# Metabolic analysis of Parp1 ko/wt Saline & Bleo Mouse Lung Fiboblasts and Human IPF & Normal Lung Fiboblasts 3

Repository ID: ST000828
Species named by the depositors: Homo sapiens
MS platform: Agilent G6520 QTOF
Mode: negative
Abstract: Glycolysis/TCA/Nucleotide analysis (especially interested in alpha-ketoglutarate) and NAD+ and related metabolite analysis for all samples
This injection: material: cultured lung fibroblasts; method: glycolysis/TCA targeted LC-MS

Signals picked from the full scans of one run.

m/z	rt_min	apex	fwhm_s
254.979	17.60	3.2e3	13
466.012	17.62	3.5e3	12
444.030	17.63	1.2e4	14
481.985	17.63	5.4e3	13
421.002	17.65	6.4e3	11
154.932	17.83	4.2e3	27
198.918	17.88	3.7e3	31
314.901	17.90	4.2e3	25
168.990	17.92	4.1e3	28
216.927	17.95	8.9e3	29
352.859	17.97	4.8e3	27
214.892	17.98	3.4e3	31
330.878	18.02	7.8e3	25
368.834	18.02	4.8e3	27
176.936	18.03	9.7e3	26
194.946	18.05	1.1e4	27
96.969	18.05	9.7e3	32
466.809	18.05	4.0e3	23
234.907	18.05	3.2e3	14
174.946	18.07	1.9e4	35
232.902	18.08	1.5e4	30
170.901	18.10	3.8e3	37
991.684	18.20	3.6e3	16
134.894	18.27	1.0e4	10
991.486	18.27	3.5e3	16
136.892	18.30	3.3e3	13
785.027	18.32	3.3e3	16
305.067	18.33	1.7e4	14
671.080	18.33	6.2e3	13
709.036	18.33	3.7e3	13
611.143	18.35	9.1e4	13
649.098	18.35	3.2e4	14
687.054	18.35	1.0e4	13
633.124	18.35	9.4e3	14
725.010	18.37	4.2e3	15
384.030	18.48	3.6e3	14
362.049	18.50	7.9e4	13
400.005	18.52	1.2e4	13
435.981	18.52	5.1e3	15
247.040	18.63	3.8e3	62
